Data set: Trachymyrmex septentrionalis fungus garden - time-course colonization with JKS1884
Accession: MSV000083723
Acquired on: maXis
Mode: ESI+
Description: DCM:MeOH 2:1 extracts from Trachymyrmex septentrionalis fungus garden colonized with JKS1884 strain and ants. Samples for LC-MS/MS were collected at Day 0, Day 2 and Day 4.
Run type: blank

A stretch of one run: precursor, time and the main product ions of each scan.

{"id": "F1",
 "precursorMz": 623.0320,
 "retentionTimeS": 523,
 "peaks": {"269.9367": 5, "287.9462": 5, "289.9422": 9, "290.9274": 5, "331.9538": 15, "333.9508": 5, "351.9587": 10, "353.9552": 7, "393.9690": 28, "413.9774": 17, "415.9709": 18, "455.9855": 25, "457.9811": 7, "475.9927": 23, "477.9886": 42, "478.9861": 5, "540.0066": 100, "541.0069": 14, "558.0149": 40, "559.0201": 4, "620.7090": 13, "623.0328": 97}}

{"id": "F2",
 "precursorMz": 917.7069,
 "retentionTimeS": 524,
 "peaks": {"207.1026": 16, "259.1692": 18, "333.1996": 12, "415.1732": 28, "471.2294": 20, "527.3041": 28, "528.3014": 15, "573.3835": 16, "646.5050": 26, "675.3470": 11, "745.6052": 11, "755.6161": 26, "756.5818": 11, "756.6333": 20, "757.5961": 100, "758.6008": 64, "771.6051": 46, "772.6129": 23, "773.6069": 12, "883.6888": 29, "884.7136": 24, "917.7121": 91}}

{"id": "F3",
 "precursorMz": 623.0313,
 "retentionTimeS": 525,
 "peaks": {"125.9954": 5, "269.9361": 4, "287.9466": 6, "289.9450": 6, "290.9296": 6, "331.9527": 13, "351.9601": 9, "353.9540": 5, "393.9695": 25, "395.9638": 6, "413.9762": 15, "415.9702": 15, "455.9860": 20, "457.9821": 6, "475.9946": 24, "477.9879": 44, "478.9924": 7, "540.0059": 100, "541.0103": 12, "558.0158": 36, "620.7085": 15, "623.0323": 89}}

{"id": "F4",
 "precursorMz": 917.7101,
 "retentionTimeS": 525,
 "peaks": {"333.2060": 12, "377.2711": 12, "449.2878": 16, "461.3592": 10, "501.3536": 9, "516.3730": 8, "551.5030": 13, "573.3846": 11, "573.4835": 20, "643.4772": 10, "645.5115": 10, "745.5961": 10, "755.6128": 25, "757.5996": 100, "758.6012": 63, "759.6036": 11, "771.6128": 44, "772.6075": 13, "773.6216": 9, "883.7020": 26, "884.7053": 21, "917.7065": 68}}

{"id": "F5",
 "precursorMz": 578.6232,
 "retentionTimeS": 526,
 "peaks": {"95.0948": 4, "148.1137": 2, "149.1111": 2, "239.2347": 5, "267.2788": 4, "268.2984": 10, "270.3124": 9, "277.3040": 3, "284.3300": 6, "295.3009": 7, "296.3325": 9, "300.3219": 5, "324.3610": 18, "326.3712": 7, "338.3886": 3, "352.3891": 7, "383.4342": 3, "562.6203": 8, "575.3943": 3, "576.5943": 4, "576.6377": 19, "578.6279": 100}}

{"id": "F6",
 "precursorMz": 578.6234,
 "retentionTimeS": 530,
 "peaks": {"109.1051": 4, "121.1035": 4, "222.0917": 3, "239.2353": 5, "268.3033": 6, "270.3121": 3, "271.3234": 6, "295.2978": 8, "296.3029": 4, "296.3293": 8, "299.3665": 3, "300.3255": 7, "324.3642": 5, "326.3779": 4, "327.3815": 6, "340.3977": 4, "352.3991": 8, "562.6302": 6, "563.6204": 3, "576.5904": 5, "576.6442": 23, "578.6266": 100}}

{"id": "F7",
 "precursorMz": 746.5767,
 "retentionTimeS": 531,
 "peaks": {"95.0919": 8, "109.1039": 6, "135.1209": 10, "164.0118": 7, "184.0743": 100, "265.2563": 12, "267.2838": 7, "277.2208": 7, "337.2732": 8, "339.3025": 7, "467.3714": 6, "489.3494": 8, "490.3503": 6, "492.3697": 12, "494.3878": 7, "574.4889": 7, "601.5049": 7, "602.5224": 16, "603.5307": 42, "604.5524": 17, "605.5488": 81, "606.5505": 29}}

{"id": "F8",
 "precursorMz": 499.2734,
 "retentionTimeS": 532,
 "peaks": {"124.1191": 4, "224.8779": 3, "230.2373": 3, "243.2485": 4, "268.3011": 10, "278.0326": 3, "291.0872": 3, "295.2924": 3, "296.3334": 4, "300.3164": 3, "309.1239": 4, "429.3079": 3, "478.5375": 3, "496.4952": 5, "496.5553": 14, "497.2837": 3, "497.5070": 3, "497.5481": 6, "497.5900": 6, "499.2704": 100}}

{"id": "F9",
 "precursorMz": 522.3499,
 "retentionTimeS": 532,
 "peaks": {"97.1048": 13, "123.1170": 11, "148.1254": 11, "213.2478": 12, "225.0410": 12, "239.2394": 14, "253.0379": 18, "267.2698": 14, "268.2986": 42, "269.2939": 17, "270.3117": 63, "271.3147": 11, "282.3204": 10, "283.3280": 12, "284.3269": 14, "296.3304": 29, "365.1654": 14, "462.3661": 11, "481.2934": 10, "495.8413": 13, "520.2795": 13, "520.5785": 100}}

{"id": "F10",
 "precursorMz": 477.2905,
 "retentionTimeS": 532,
 "peaks": {"105.0605": 3, "118.9792": 3, "147.1200": 7, "165.0538": 5, "167.0671": 3, "172.2072": 3, "179.0683": 4, "189.1642": 3, "194.1190": 4, "201.0963": 3, "226.2472": 3, "253.0439": 100, "254.0472": 8, "256.3021": 4, "263.1257": 3, "271.0460": 8, "284.3281": 3, "309.1026": 48, "310.1101": 5, "311.1093": 3, "365.1560": 9, "367.1781": 3}}

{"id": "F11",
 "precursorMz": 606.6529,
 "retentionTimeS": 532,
 "peaks": {"97.1096": 1, "182.0769": 1, "267.2678": 5, "268.2689": 2, "284.3260": 3, "292.3004": 1, "296.3298": 6, "297.3330": 2, "298.3043": 2, "310.3461": 1, "323.3284": 5, "324.3377": 2, "338.3802": 2, "339.1590": 1, "352.3939": 4, "353.3976": 1, "438.1922": 1, "590.6541": 1, "591.6738": 1, "604.6250": 1, "604.6715": 6, "606.6550": 100}}

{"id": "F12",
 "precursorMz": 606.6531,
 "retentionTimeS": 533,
 "peaks": {"95.0926": 2, "199.1449": 1, "225.1017": 1, "267.2703": 5, "268.2737": 2, "282.2923": 1, "284.3287": 2, "293.2039": 1, "296.3316": 8, "298.3179": 1, "300.3300": 2, "323.3305": 4, "324.3326": 2, "340.3926": 2, "352.3897": 6, "353.3936": 1, "355.4145": 1, "590.6126": 1, "590.6594": 5, "591.6320": 1, "604.6661": 4, "606.6552": 100}}

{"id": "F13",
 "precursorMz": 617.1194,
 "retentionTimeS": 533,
 "peaks": {"207.1364": 4, "223.0639": 7, "224.0650": 4, "225.0574": 11, "227.0357": 4, "227.0599": 5, "285.0081": 3, "299.0711": 5, "300.0291": 4, "300.0647": 9, "301.0601": 13, "302.0587": 6, "340.3575": 4, "355.0781": 4, "356.0735": 6, "357.0692": 12, "358.0816": 5, "476.0115": 4, "477.9860": 11, "539.9948": 5, "615.5054": 5, "617.1219": 100}}

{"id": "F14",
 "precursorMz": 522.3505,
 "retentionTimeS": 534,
 "peaks": {"111.1219": 8, "185.1353": 8, "190.9035": 11, "231.1001": 10, "239.2245": 10, "254.0419": 9, "254.2832": 8, "268.3041": 42, "269.3122": 15, "270.3169": 48, "272.1599": 8, "282.3171": 11, "284.3289": 9, "296.3068": 10, "296.3332": 31, "309.1174": 9, "328.3625": 12, "417.0523": 9, "482.3264": 8, "506.5625": 17, "520.5198": 15, "520.5762": 100}}

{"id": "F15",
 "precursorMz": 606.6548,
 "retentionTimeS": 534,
 "peaks": {"97.1083": 1, "109.1049": 1, "267.2665": 7, "268.2786": 2, "270.3236": 1, "282.3175": 3, "284.2789": 1, "284.3272": 1, "296.3316": 8, "297.3213": 1, "300.3237": 2, "323.3306": 8, "327.3866": 2, "340.3845": 3, "352.3528": 1, "352.3914": 7, "353.4078": 1, "356.3809": 2, "590.6636": 4, "604.6208": 3, "604.6631": 3, "606.6541": 100}}

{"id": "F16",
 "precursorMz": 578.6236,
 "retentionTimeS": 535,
 "peaks": {"107.0698": 3, "149.1163": 3, "239.2376": 4, "256.3042": 3, "267.2406": 3, "268.3162": 7, "270.3181": 9, "282.2811": 3, "282.3090": 3, "295.2987": 6, "296.3312": 3, "297.3365": 6, "300.3251": 10, "324.3669": 8, "326.3755": 8, "327.3788": 3, "328.3632": 3, "352.4011": 3, "562.6282": 4, "562.6594": 3, "576.6354": 14, "578.6258": 100}}

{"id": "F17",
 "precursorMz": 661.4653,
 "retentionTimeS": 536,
 "peaks": {"109.1029": 7, "115.0933": 4, "149.1391": 6, "159.1044": 4, "173.1247": 8, "193.1287": 5, "195.0975": 6, "282.3365": 5, "286.0024": 4, "323.3328": 8, "326.3789": 5, "333.2351": 4, "383.2501": 5, "405.2278": 26, "439.1911": 5, "467.3645": 14, "487.3311": 5, "489.3474": 20, "490.3540": 9, "495.2613": 9, "606.6757": 4, "661.4666": 100}}

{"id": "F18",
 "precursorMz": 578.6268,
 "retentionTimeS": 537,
 "peaks": {"239.2379": 2, "267.2642": 5, "268.2982": 7, "271.3190": 3, "282.2705": 3, "284.3264": 4, "295.3015": 5, "296.3327": 8, "299.3033": 4, "300.3262": 4, "310.3080": 3, "310.3413": 2, "323.3469": 4, "324.3582": 9, "326.3744": 5, "338.3654": 2, "352.3949": 6, "356.3885": 4, "519.3340": 2, "561.5767": 3, "576.6421": 21, "578.6262": 100}}

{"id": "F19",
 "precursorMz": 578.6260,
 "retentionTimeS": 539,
 "peaks": {"95.0893": 4, "109.1020": 3, "264.2467": 3, "267.2723": 6, "268.3018": 5, "270.3118": 11, "282.2758": 5, "284.3343": 3, "295.2990": 3, "296.3320": 10, "300.3248": 11, "323.3261": 3, "324.3616": 7, "326.3743": 5, "352.3982": 7, "354.3876": 3, "562.6220": 3, "562.6766": 3, "563.6299": 3, "575.3978": 3, "576.6357": 11, "578.6265": 100}}

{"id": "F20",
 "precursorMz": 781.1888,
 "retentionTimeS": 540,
 "peaks": {"167.0575": 3, "184.0756": 12, "223.0645": 5, "224.0650": 3, "225.0530": 2, "285.0078": 4, "299.0614": 7, "300.0614": 4, "301.0588": 5, "355.0681": 11, "356.0688": 9, "357.0681": 12, "358.0689": 3, "359.0285": 6, "360.0295": 4, "361.0242": 4, "371.1015": 3, "372.1013": 3, "373.0924": 4, "430.0908": 2, "431.0860": 4, "781.1896": 100}}

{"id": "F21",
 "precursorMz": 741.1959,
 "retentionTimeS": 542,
 "peaks": {"149.0478": 10, "167.0568": 43, "168.0588": 6, "225.0433": 26, "226.0435": 6, "239.0959": 41, "240.0968": 7, "281.0517": 10, "285.0072": 10, "299.0617": 100, "300.0621": 25, "301.0606": 13, "341.0185": 6, "344.9727": 14, "355.0679": 14, "359.0270": 51, "360.0276": 12, "361.0242": 9, "415.0345": 16, "416.0376": 6, "417.0311": 6, "429.0903": 6}}

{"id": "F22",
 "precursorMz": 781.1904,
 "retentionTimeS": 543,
 "peaks": {"167.0603": 5, "184.0750": 48, "208.0003": 8, "223.0642": 7, "225.0520": 5, "226.0428": 3, "285.0099": 4, "287.0074": 3, "299.0618": 14, "300.0628": 9, "301.0599": 7, "355.0678": 14, "356.0705": 9, "357.0657": 10, "359.0316": 7, "360.0273": 7, "361.0264": 6, "373.1006": 4, "374.0755": 3, "429.0946": 3, "431.0892": 4, "781.1896": 100}}

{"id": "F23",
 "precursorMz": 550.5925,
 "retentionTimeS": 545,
 "peaks": {"95.0923": 2, "194.0894": 1, "260.0400": 1, "267.2670": 27, "268.2719": 4, "270.3186": 2, "282.3143": 4, "284.3356": 4, "285.3361": 3, "295.2930": 1, "296.2921": 2, "296.3308": 37, "297.3375": 4, "298.3162": 3, "300.3112": 2, "300.3313": 3, "338.3788": 3, "356.3889": 2, "534.5919": 4, "535.6118": 3, "548.6119": 10, "550.5947": 100}}

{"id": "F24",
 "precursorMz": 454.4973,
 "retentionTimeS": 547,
 "peaks": {"282.3161": 7, "300.3255": 100, "301.3297": 16, "452.5174": 36}}

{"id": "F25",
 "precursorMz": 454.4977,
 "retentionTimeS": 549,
 "peaks": {"187.0375": 2, "200.2357": 2, "282.3120": 5, "300.3254": 100, "301.3289": 20, "452.5179": 43}}

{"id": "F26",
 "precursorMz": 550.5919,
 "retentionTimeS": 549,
 "peaks": {"95.0953": 2, "169.1796": 2, "267.2689": 29, "268.2671": 4, "270.3155": 1, "282.3180": 3, "283.3219": 2, "284.3296": 4, "291.1465": 2, "294.3132": 2, "296.3297": 43, "297.3410": 5, "298.3127": 3, "298.3450": 2, "300.3243": 5, "338.3766": 2, "340.3907": 2, "356.3873": 5, "534.5955": 6, "535.6029": 2, "548.6017": 6, "550.5947": 100}}

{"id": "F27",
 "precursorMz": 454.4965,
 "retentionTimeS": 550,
 "peaks": {"187.0388": 4, "282.3172": 9, "300.3252": 100, "301.3294": 17, "302.3265": 3, "356.3887": 3, "452.5189": 43}}

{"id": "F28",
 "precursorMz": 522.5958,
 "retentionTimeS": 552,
 "peaks": {"138.1413": 2, "194.1898": 2, "209.0812": 2, "239.2332": 2, "254.2774": 1, "255.1167": 1, "267.2695": 2, "268.2985": 11, "269.3001": 3, "270.3129": 3, "271.3156": 2, "284.3281": 2, "296.2973": 1, "296.3353": 6, "300.3341": 2, "328.3572": 2, "338.3796": 2, "352.3617": 2, "481.2927": 1, "520.5113": 2, "520.5765": 7, "522.5948": 100}}

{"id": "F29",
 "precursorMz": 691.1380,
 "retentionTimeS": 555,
 "peaks": {"223.0638": 8, "224.0664": 3, "225.0514": 4, "226.0434": 4, "227.0415": 2, "285.0067": 3, "299.0602": 11, "300.0634": 6, "301.0598": 8, "302.0691": 3, "355.0714": 5, "356.0722": 5, "357.0662": 3, "358.0673": 1, "359.0217": 3, "361.0261": 1, "371.0978": 2, "375.0801": 1, "430.0849": 1, "431.1019": 1, "689.4822": 1, "691.1409": 100}}

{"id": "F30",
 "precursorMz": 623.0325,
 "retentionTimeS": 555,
 "peaks": {"269.9403": 5, "289.9430": 6, "291.9400": 8, "331.9548": 14, "333.9495": 5, "351.9600": 7, "353.9556": 5, "373.9629": 7, "391.9714": 4, "393.9706": 22, "413.9774": 14, "415.9733": 14, "455.9847": 24, "457.9821": 8, "475.9925": 21, "477.9890": 42, "478.9841": 5, "540.0043": 100, "541.0060": 11, "558.0160": 38, "620.7050": 33, "623.0309": 91}}

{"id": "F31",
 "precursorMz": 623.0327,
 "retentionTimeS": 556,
 "peaks": {"125.9969": 5, "269.9358": 6, "289.9413": 8, "290.9264": 5, "292.9305": 4, "331.9520": 14, "333.9537": 5, "351.9577": 8, "393.9706": 23, "413.9797": 14, "415.9711": 14, "455.9864": 26, "457.9833": 6, "475.9925": 23, "477.9876": 42, "478.9931": 6, "540.0045": 100, "541.0095": 10, "558.0159": 35, "620.6513": 5, "620.7077": 27, "623.0325": 96}}

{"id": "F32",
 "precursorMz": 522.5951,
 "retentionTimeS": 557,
 "peaks": {"97.1016": 2, "165.1572": 2, "212.1489": 1, "239.2312": 3, "254.2819": 3, "256.3016": 2, "267.2762": 3, "268.2974": 5, "270.3154": 6, "282.2975": 2, "284.3322": 3, "287.1604": 2, "296.3313": 8, "299.0587": 2, "299.3253": 1, "300.3295": 2, "301.0567": 2, "328.3631": 4, "506.5722": 2, "520.3445": 2, "520.5766": 10, "522.5950": 100}}

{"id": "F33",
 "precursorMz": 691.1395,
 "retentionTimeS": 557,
 "peaks": {"95.0947": 9, "116.0768": 7, "131.0879": 5, "195.1030": 8, "223.0643": 17, "225.0619": 18, "226.0401": 5, "282.2737": 10, "283.0447": 5, "287.0121": 8, "299.0686": 8, "300.0671": 11, "301.0621": 12, "328.3541": 4, "355.0688": 7, "356.0745": 6, "357.0704": 14, "371.1140": 5, "374.0804": 5, "517.3951": 4, "689.4906": 21, "691.1412": 100}}

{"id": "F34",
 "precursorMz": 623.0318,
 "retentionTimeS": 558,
 "peaks": {"287.9494": 6, "289.9399": 5, "290.9255": 5, "291.9400": 6, "331.9540": 12, "351.9594": 8, "353.9518": 6, "373.9619": 5, "393.9729": 26, "395.9731": 5, "413.9772": 20, "415.9733": 16, "455.9875": 20, "457.9776": 5, "475.9933": 25, "477.9877": 39, "478.9840": 5, "540.0059": 100, "541.0081": 15, "558.0195": 32, "620.7081": 26, "623.0328": 93}}

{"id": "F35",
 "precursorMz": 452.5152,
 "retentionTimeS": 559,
 "peaks": {"144.1772": 1, "187.0347": 1, "200.2393": 2, "228.2637": 2, "254.2661": 1, "256.3060": 1, "268.3075": 1, "282.3160": 4, "284.3351": 3, "285.3460": 2, "300.3260": 52, "301.3289": 8, "302.3376": 1, "328.3472": 3, "338.3792": 1, "356.3870": 3, "357.3805": 1, "400.4461": 1, "434.4934": 1, "452.5172": 100}}

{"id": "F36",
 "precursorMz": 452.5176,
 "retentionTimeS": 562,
 "peaks": {"200.2386": 4, "221.1089": 1, "275.1374": 1, "282.3152": 6, "284.3343": 2, "299.3143": 1, "300.3250": 54, "301.3321": 7, "308.1906": 1, "310.3528": 1, "313.3001": 1, "356.3803": 3, "400.4143": 1, "450.5037": 2, "452.5166": 100}}

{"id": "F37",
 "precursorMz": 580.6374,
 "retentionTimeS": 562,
 "peaks": {"109.1069": 5, "121.0699": 4, "239.2308": 5, "267.2674": 6, "268.3064": 4, "270.3103": 4, "284.3278": 11, "285.3341": 4, "295.2963": 11, "296.2932": 7, "296.3340": 14, "299.3101": 4, "300.3246": 24, "301.3299": 6, "323.3430": 5, "324.3602": 9, "325.3646": 5, "352.3939": 15, "562.6456": 6, "577.6639": 4, "578.6382": 83, "580.6353": 100}}

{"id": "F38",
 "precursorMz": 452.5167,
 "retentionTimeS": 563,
 "peaks": {"137.0577": 1, "144.1782": 2, "163.1504": 1, "197.0714": 1, "198.2203": 1, "200.2392": 3, "201.2451": 1, "228.2652": 2, "282.3178": 3, "283.3186": 1, "284.3339": 3, "285.3273": 1, "300.2833": 2, "300.3263": 44, "301.3292": 6, "302.0237": 1, "302.2106": 1, "328.3625": 2, "356.3879": 3, "357.4011": 1, "450.4613": 1, "452.5163": 100}}

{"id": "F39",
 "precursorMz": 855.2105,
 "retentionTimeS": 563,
 "peaks": {"223.0651": 5, "224.0633": 4, "225.0566": 3, "285.0092": 5, "286.0072": 3, "299.0625": 11, "300.0607": 7, "301.0582": 7, "355.0682": 21, "356.0682": 15, "357.0670": 17, "358.0677": 5, "359.0312": 5, "360.0301": 7, "361.0247": 7, "371.0969": 5, "372.1000": 5, "373.0919": 4, "374.0959": 3, "430.0899": 3, "431.0835": 5, "855.2088": 100}}

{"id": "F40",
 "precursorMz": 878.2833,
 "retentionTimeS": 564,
 "peaks": {"167.0593": 15, "225.0385": 11, "239.0955": 13, "299.0616": 30, "300.0627": 18, "355.0707": 67, "356.0632": 16, "359.0303": 29, "359.0541": 37, "371.1006": 16, "372.1046": 13, "373.0861": 12, "433.0745": 37, "434.0811": 16, "435.0620": 10, "467.0952": 32, "469.1024": 23, "470.1014": 13, "541.1171": 100, "542.1223": 39, "543.1139": 27, "595.2791": 14}}

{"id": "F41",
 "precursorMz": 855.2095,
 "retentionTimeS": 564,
 "peaks": {"167.0577": 3, "223.0640": 6, "225.0460": 3, "285.0097": 5, "286.0097": 3, "299.0613": 12, "300.0625": 5, "301.0596": 5, "355.0688": 16, "356.0691": 13, "357.0667": 13, "358.0672": 4, "359.0276": 7, "360.0280": 5, "361.0275": 6, "371.1000": 4, "372.1016": 4, "373.0961": 5, "429.0889": 3, "430.0883": 3, "431.0836": 3, "855.2091": 100}}

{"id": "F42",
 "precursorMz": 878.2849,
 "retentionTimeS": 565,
 "peaks": {"167.0588": 15, "225.0474": 14, "355.0697": 41, "356.0744": 13, "357.0661": 21, "359.0318": 35, "359.0528": 35, "360.0402": 12, "371.1010": 17, "373.0841": 16, "375.0841": 11, "433.0781": 12, "434.0830": 11, "445.1223": 12, "467.1021": 26, "469.1053": 10, "541.1163": 100, "542.1247": 46, "543.1159": 32, "544.1139": 11, "616.1484": 12, "793.6029": 10}}

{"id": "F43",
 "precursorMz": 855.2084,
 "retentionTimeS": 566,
 "peaks": {"167.0575": 7, "223.0641": 8, "225.0458": 5, "285.0098": 7, "286.0134": 4, "287.0076": 4, "299.0635": 11, "300.0625": 8, "301.0645": 4, "355.0701": 28, "356.0695": 13, "357.0697": 20, "358.0693": 5, "359.0284": 11, "360.0288": 7, "361.0266": 7, "371.1015": 4, "372.1012": 4, "373.0966": 7, "430.0895": 3, "431.0887": 4, "855.2090": 100}}

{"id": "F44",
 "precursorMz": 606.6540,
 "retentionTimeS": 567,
 "peaks": {"95.0886": 3, "267.2676": 8, "268.2702": 3, "282.3197": 2, "284.3264": 4, "296.3297": 12, "297.3354": 2, "298.3055": 2, "310.3412": 2, "323.3269": 9, "324.3296": 3, "328.3524": 2, "338.3816": 2, "340.4022": 2, "341.3934": 1, "352.3472": 2, "352.3961": 4, "356.3854": 2, "590.6595": 4, "591.6692": 2, "604.6541": 5, "606.6533": 100}}

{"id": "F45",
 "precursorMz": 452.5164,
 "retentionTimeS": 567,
 "peaks": {"97.1076": 1, "183.0613": 1, "187.0346": 1, "187.0816": 2, "200.2402": 4, "201.2456": 1, "228.2670": 2, "282.3148": 3, "284.3291": 2, "298.2973": 1, "300.3256": 27, "301.3363": 2, "334.2601": 1, "335.1855": 1, "340.3857": 2, "356.3860": 6, "366.4002": 2, "394.3704": 1, "434.4658": 2, "450.3997": 1, "452.5178": 100}}

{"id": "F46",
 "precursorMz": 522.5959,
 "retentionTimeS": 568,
 "peaks": {"109.1077": 3, "118.0542": 3, "145.0788": 2, "169.1735": 2, "214.2565": 2, "225.0426": 2, "239.2355": 2, "268.2805": 3, "268.3008": 6, "270.3160": 4, "272.2946": 2, "282.3116": 3, "284.3361": 4, "296.3260": 10, "297.3272": 3, "300.3357": 3, "328.3540": 4, "352.3534": 3, "352.3974": 3, "506.5598": 6, "520.5772": 9, "522.5953": 100}}

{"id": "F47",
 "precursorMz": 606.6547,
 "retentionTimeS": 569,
 "peaks": {"267.2692": 3, "268.2745": 3, "282.3189": 2, "284.2886": 3, "284.3280": 4, "285.3308": 2, "296.3254": 3, "297.3330": 2, "300.3273": 2, "323.3325": 4, "324.3295": 3, "324.3567": 1, "325.3427": 1, "328.3615": 3, "340.3976": 3, "352.3928": 10, "353.3759": 1, "353.4086": 2, "590.6525": 3, "604.6234": 4, "604.6523": 4, "606.6545": 100}}

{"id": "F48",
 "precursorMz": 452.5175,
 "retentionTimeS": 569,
 "peaks": {"144.1766": 1, "164.9257": 1, "200.2401": 4, "204.0800": 1, "228.2687": 1, "256.2920": 2, "258.2823": 1, "282.3185": 2, "284.3284": 2, "289.7961": 1, "296.3449": 1, "300.3257": 28, "301.3227": 3, "318.2070": 1, "328.3563": 2, "338.3747": 4, "356.3867": 5, "357.3972": 2, "369.0991": 1, "380.4153": 1, "450.3264": 1, "452.5191": 100}}

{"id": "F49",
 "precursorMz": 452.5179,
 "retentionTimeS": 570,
 "peaks": {"114.1286": 1, "187.0437": 2, "200.2442": 3, "228.2675": 2, "231.1001": 1, "257.3138": 1, "282.3148": 2, "284.3302": 3, "296.3292": 2, "298.3473": 2, "300.3252": 29, "301.3307": 6, "334.3443": 1, "338.3826": 4, "340.3830": 1, "356.3886": 4, "384.4176": 2, "385.1746": 1, "435.2228": 1, "452.5163": 100}}

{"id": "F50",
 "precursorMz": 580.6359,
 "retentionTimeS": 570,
 "peaks": {"137.1356": 4, "254.2786": 3, "282.2892": 4, "282.3150": 3, "284.3289": 4, "295.2979": 7, "296.3336": 7, "297.3400": 3, "299.2941": 4, "300.3256": 19, "301.3328": 3, "312.3623": 6, "324.3618": 13, "325.3634": 3, "325.3906": 3, "328.3491": 7, "352.3883": 6, "562.6210": 8, "577.6465": 4, "578.5034": 4, "578.6467": 82, "580.6371": 100}}

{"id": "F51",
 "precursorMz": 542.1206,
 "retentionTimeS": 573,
 "peaks": {"167.0567": 1, "168.0574": 2, "169.0538": 2, "256.2636": 2, "257.2647": 1, "283.2665": 2, "284.2920": 2, "299.0660": 1, "300.0632": 2, "300.3279": 4, "301.0579": 6, "301.3251": 2, "302.0602": 7, "303.0602": 3, "311.2891": 1, "346.9734": 1, "348.9714": 1, "362.0243": 1, "538.6199": 8, "539.6230": 14, "540.5329": 2, "542.1213": 100}}

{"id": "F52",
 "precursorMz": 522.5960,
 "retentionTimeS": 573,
 "peaks": {"147.0697": 2, "167.0559": 9, "168.0551": 7, "169.0557": 3, "267.2682": 4, "268.2943": 3, "270.3116": 5, "282.0495": 3, "282.3130": 3, "296.3325": 5, "299.0620": 8, "300.0605": 7, "301.0686": 5, "310.3438": 2, "328.3515": 3, "344.9767": 3, "345.9741": 3, "346.9678": 4, "361.0189": 3, "506.5720": 2, "520.5807": 6, "522.5949": 100}}

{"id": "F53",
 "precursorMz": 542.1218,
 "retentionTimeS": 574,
 "peaks": {"168.0571": 4, "249.1870": 3, "256.2598": 7, "257.2644": 6, "283.2672": 5, "284.3208": 4, "288.1106": 3, "300.0555": 5, "300.3240": 8, "301.0618": 8, "301.3319": 5, "302.0584": 5, "347.9747": 4, "353.1460": 3, "353.3988": 3, "362.0312": 4, "422.0224": 3, "538.6144": 44, "539.6198": 56, "540.5320": 4, "540.6146": 5, "542.1191": 100}}

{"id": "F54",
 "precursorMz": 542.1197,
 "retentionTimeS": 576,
 "peaks": {"97.1068": 7, "157.1063": 7, "181.0843": 8, "256.2679": 18, "282.3237": 8, "284.2780": 16, "285.3404": 10, "299.0619": 9, "300.2890": 8, "300.3219": 18, "301.0562": 14, "301.3320": 18, "311.3026": 17, "311.3586": 7, "346.9723": 7, "356.3900": 7, "369.1825": 7, "521.6019": 7, "538.6164": 74, "539.6218": 100, "540.5390": 8, "542.1228": 52}}

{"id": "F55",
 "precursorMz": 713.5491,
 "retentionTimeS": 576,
 "peaks": {"173.1036": 4, "239.2407": 2, "281.1070": 3, "291.1766": 2, "298.3086": 2, "356.2589": 2, "378.3232": 4, "405.1785": 3, "433.3059": 100, "434.2662": 3, "434.3110": 16, "435.3157": 5, "435.3842": 3, "436.3201": 3, "474.3786": 4, "569.4311": 3, "601.5247": 3, "665.4514": 2, "695.5682": 3, "696.5640": 3, "711.4925": 2, "713.5449": 29}}

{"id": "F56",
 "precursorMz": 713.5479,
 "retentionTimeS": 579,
 "peaks": {"378.3108": 2, "433.3060": 100, "434.3094": 34, "435.3143": 6, "695.5585": 2, "713.5457": 37}}

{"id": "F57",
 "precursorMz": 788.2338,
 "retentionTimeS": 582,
 "peaks": {"124.0921": 4, "184.0745": 100, "185.0844": 8, "223.0616": 5, "225.0428": 7, "237.0780": 40, "238.0779": 5, "285.0114": 8, "286.9946": 5, "299.0599": 31, "300.0683": 9, "301.0549": 5, "303.0164": 8, "355.0664": 31, "356.0750": 9, "359.0280": 18, "360.0321": 6, "371.0981": 13, "373.0836": 5, "429.0863": 15, "445.1180": 8, "786.6166": 5}}

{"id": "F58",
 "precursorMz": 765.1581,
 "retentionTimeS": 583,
 "peaks": {"155.1144": 7, "184.0763": 16, "223.0623": 19, "225.0440": 13, "236.1498": 6, "268.9787": 6, "277.2167": 8, "299.0570": 29, "300.0646": 16, "301.0602": 17, "305.0149": 6, "355.0710": 14, "357.0733": 8, "359.0408": 7, "359.0646": 6, "361.0227": 6, "372.0926": 5, "431.0957": 7, "500.3939": 17, "761.6176": 10, "763.6312": 6, "765.1604": 100}}

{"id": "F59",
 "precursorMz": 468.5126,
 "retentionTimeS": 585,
 "peaks": {"98.1016": 5, "114.1361": 7, "132.0391": 5, "142.1635": 6, "157.1872": 6, "163.1529": 8, "211.2439": 5, "240.2659": 6, "264.1163": 5, "268.2978": 6, "300.3148": 11, "324.3698": 9, "338.3380": 6, "338.3746": 81, "339.3832": 20, "340.3915": 49, "341.3941": 17, "342.3906": 5, "356.3875": 100, "357.3911": 10, "466.5331": 53, "468.5089": 20}}

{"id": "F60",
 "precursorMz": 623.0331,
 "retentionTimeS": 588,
 "peaks": {"266.9284": 7, "269.9351": 7, "287.9472": 9, "291.9383": 8, "300.3210": 18, "331.9583": 15, "351.9572": 12, "353.9541": 9, "393.9695": 19, "413.9708": 24, "415.9692": 13, "455.9856": 12, "457.9929": 7, "475.9916": 13, "477.9893": 40, "539.9492": 11, "540.0029": 100, "541.0132": 11, "558.0178": 36, "604.6442": 9, "620.7031": 89, "623.0316": 90}}
